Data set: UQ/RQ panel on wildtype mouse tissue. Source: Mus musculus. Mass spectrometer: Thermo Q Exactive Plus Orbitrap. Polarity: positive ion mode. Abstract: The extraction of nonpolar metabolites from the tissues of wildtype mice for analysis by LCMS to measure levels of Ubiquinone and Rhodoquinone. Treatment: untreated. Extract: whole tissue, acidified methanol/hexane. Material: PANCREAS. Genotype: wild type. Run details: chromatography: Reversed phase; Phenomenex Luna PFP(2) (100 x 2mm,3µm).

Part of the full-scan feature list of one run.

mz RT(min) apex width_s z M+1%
810.597 4.71 1.1e5 23 - -
892.692 4.71 8.1e4 6 - -
766.379 4.71 7.6e4 3 1 41
806.568 4.71 7.4e4 7 1 60
774.565 4.71 6.7e4 4 - -
706.498 4.71 6.5e4 4 1 56
785.589 4.71 6.2e4 4 - -
780.556 4.71 6.2e4 4 1 44
663.756 4.71 5.3e4 3 - -
809.382 4.71 5.2e4 2 - -
834.682 4.71 4.6e4 4 1 50
812.707 4.72 1.1e5 6 1 53
723.519 4.72 7.9e4 6 - -
774.429 4.72 6.2e4 4 - -
920.723 4.72 5.5e4 6 - -
775.563 4.72 5.4e4 6 - -
776.560 4.72 5.3e4 6 1 54
861.495 4.72 5.0e4 14 - -
796.545 4.72 4.6e4 7 - -
814.644 4.72 4.6e4 6 1 64
791.544 4.72 4.5e4 13 - -
731.494 4.73 2.4e5 4 1 45
833.591 4.73 9.6e4 7 - -
936.772 4.73 4.6e4 4 - -
690.629 4.77 5.9e4 6 1 51
658.602 4.77 4.7e4 6 1 44
748.670 4.79 4.9e4 4 1 48
668.596 4.80 2.8e5 3 1 55
739.508 4.80 7.9e4 6 1 75
686.405 4.80 5.5e4 4 - -
646.614 4.81 1.6e6 4 1 49
628.603 4.81 9.9e5 4 1 48
738.504 4.81 7.7e4 17 - -
615.577 4.81 5.2e4 13 - -
672.624 4.82 5.3e4 5 - -
616.574 4.83 4.9e4 6 1 40
620.599 4.84 3.4e5 4 1 41
602.588 4.84 2.2e5 5 1 36
704.641 4.85 5.5e4 5 1 46
774.446 4.91 4.7e4 15 1 30
998.289 4.92 7.3e4 4 1 72
660.617 4.93 8.5e4 5 1 47
750.408 4.96 1.8e5 4 1 50
634.616 4.96 1.2e5 6 1 47
647.461 4.96 1.1e5 4 1 54
608.600 4.96 6.2e4 6 1 64
610.185 4.99 2.0e6 4 1 58
631.114 4.99 1.6e5 4 1 62
652.637 5.00 6.0e4 16 1 44
616.595 5.01 9.9e4 9 - -
610.626 5.02 4.0e5 17 1 44
603.523 5.02 2.8e5 16 1 38
612.612 5.03 1.4e5 25 1 40
797.644 5.03 4.8e4 7 - -
648.630 5.04 2.3e6 6 1 46
630.619 5.04 1.5e6 6 1 47
670.612 5.04 2.5e5 6 1 44
638.660 5.04 1.0e5 16 1 51
674.641 5.04 9.7e4 5 1 46
741.524 5.04 8.9e4 7 - -
742.523 5.04 7.4e4 7 1 52
751.554 5.04 6.5e4 6 - -
740.523 5.04 6.5e4 7 - -
750.544 5.04 5.3e4 9 - -
771.611 5.04 4.9e4 5 1 57
622.615 5.11 4.6e5 6 1 47
604.606 5.11 3.1e5 6 1 47
662.646 5.24 4.7e4 8 - -
618.620 5.26 1.2e5 6 1 49
636.631 5.27 2.1e5 6 1 48
864.773 5.31 5.2e4 12 1 46
870.727 5.31 4.7e4 13 1 47
685.391 5.33 2.1e5 99 1 38
631.547 5.33 8.6e4 13 1 36
774.447 5.33 4.8e4 49 - -
684.204 5.34 9.2e5 4 1 65
705.133 5.34 1.0e5 4 1 58
616.583 5.36 2.4e5 13 1 23
869.720 5.36 6.9e4 15 - -
793.615 5.37 1.8e5 4 - -
794.619 5.37 1.7e5 4 1 39
615.580 5.39 5.4e5 14 - -
676.662 5.39 6.4e4 6 1 46
638.657 5.40 1.4e5 14 1 45
628.375 5.40 1.2e5 5 1 40
862.752 5.42 6.5e4 7 1 47
867.706 5.43 8.6e4 9 1 55
785.585 5.43 5.0e4 87 - -
890.790 5.43 5.0e4 14 - -
650.646 5.44 1.1e6 7 1 47
632.636 5.44 6.5e5 7 1 47
672.627 5.44 8.7e4 7 1 47
753.570 5.44 5.7e4 10 1 61
893.715 5.45 9.9e4 12 1 54
614.625 5.45 5.6e4 54 - -
919.732 5.45 5.5e4 14 1 65
744.554 5.45 5.5e4 78 1 56
888.775 5.45 5.3e4 9 - -
699.597 5.46 8.8e4 5 1 51
721.586 5.46 6.7e4 5 1 25
817.468 5.54 6.7e4 6 - -
795.633 5.58 1.1e5 4 - -
812.656 5.58 9.5e4 4 1 55
833.584 5.58 7.9e4 4 1 71
796.647 5.58 6.9e4 4 1 34
817.607 5.58 4.6e4 5 1 62
868.731 5.60 4.7e4 12 - -
894.736 5.61 7.6e4 12 - -
808.598 5.65 7.1e4 7 1 58
752.526 5.65 5.1e4 80 - -
897.752 5.66 6.6e4 22 1 60
664.655 5.67 4.8e4 7 1 45
890.795 5.75 5.3e4 12 - -
870.731 5.75 4.7e4 10 - -
869.723 5.78 7.0e4 16 - -
895.738 5.79 1.1e5 18 - -
894.750 5.80 6.8e4 5 - -
946.788 5.83 5.9e4 6 1 73
915.683 5.83 5.9e4 9 - -
967.714 5.83 5.4e4 4 1 74
920.770 5.84 1.2e5 6 1 82
941.699 5.84 1.1e5 6 1 72
925.731 5.84 7.5e4 7 1 70
897.772 5.93 8.1e4 8 - -
844.744 5.93 6.6e4 9 1 55
849.698 5.93 6.0e4 7 1 59
817.457 5.95 6.7e4 71 - -
917.700 5.96 1.8e5 7 1 50
891.683 5.96 1.5e5 10 1 67
901.726 5.96 1.2e5 7 1 65
865.669 5.96 9.8e4 8 1 59
839.654 5.96 5.1e4 6 - -
896.766 5.97 1.3e5 9 - -
875.710 5.97 9.8e4 9 1 63
870.755 5.98 1.2e5 10 1 63
758.223 6.01 5.7e5 7 1 74
779.152 6.01 5.3e4 7 1 72
808.669 6.06 1.3e5 7 1 59
612.606 6.11 7.6e4 4 1 41
897.762 6.12 6.7e4 18 - -
610.584 6.19 6.9e4 11 - -
640.589 6.20 1.4e5 33 1 44
922.787 6.27 8.5e4 8 1 73
927.741 6.28 8.3e4 7 1 70
943.716 6.29 9.4e4 8 1 68
901.724 6.30 6.2e4 7 - -
918.697 6.30 5.3e4 11 - -
903.743 6.37 2.6e5 7 1 65
898.787 6.37 2.1e5 7 1 52
893.702 6.38 3.2e5 9 1 61
919.716 6.38 2.2e5 8 1 65
867.686 6.38 1.8e5 8 1 64
613.615 6.38 4.7e4 124 - -
846.757 6.40 1.3e5 6 1 61
877.727 6.41 3.5e5 7 1 61
872.772 6.41 2.4e5 8 1 62
851.712 6.41 1.8e5 7 1 61
825.699 6.41 6.3e4 7 1 56
879.754 6.41 6.3e4 8 - -
820.739 6.42 4.8e4 7 1 70
841.675 6.43 6.3e4 9 1 62
945.732 6.56 4.7e4 10 1 70
612.611 6.57 9.7e4 120 - -
668.620 6.67 2.1e5 39 1 48
638.608 6.67 1.5e5 33 - -
666.641 6.73 8.8e4 30 - -
639.611 6.73 7.0e4 26 - -
696.651 6.74 2.0e5 26 - -
879.614 6.76 5.2e4 6 - -
697.655 6.77 9.5e4 25 - -
921.734 6.84 2.1e5 9 1 61
900.806 6.84 1.4e5 9 1 68
923.753 6.84 5.8e4 8 1 41
907.785 6.84 4.8e4 6 - -
905.761 6.85 2.4e5 7 1 63
895.717 6.89 3.3e5 9 1 64
879.756 6.90 3.6e5 9 1 65
874.788 6.90 2.5e5 8 1 59
869.702 6.91 1.6e5 10 1 57
832.242 6.95 3.4e5 8 1 80
853.728 6.95 2.3e5 9 1 56
848.773 6.95 1.0e5 9 1 59
827.716 6.98 5.6e4 7 1 59
843.694 7.00 4.8e4 10 1 61
893.711 7.18 5.8e4 154 1 60
909.711 7.18 5.6e4 10 1 65
923.753 7.42 1.5e5 10 1 67
907.782 7.43 1.8e5 10 1 62
902.824 7.44 9.4e4 10 1 64
881.762 7.51 2.5e5 10 1 58
876.805 7.51 1.2e5 10 1 59
897.733 7.52 2.2e5 11 1 57
850.791 7.58 4.8e4 12 1 62
855.747 7.60 1.1e5 11 1 57
871.719 7.63 1.1e5 12 1 59
907.262 8.15 1.0e5 11 - -
908.260 8.15 9.4e4 11 1 53
906.261 8.18 1.1e5 13 - -
909.814 8.28 5.4e4 2 - -
925.771 8.32 7.5e4 10 1 58
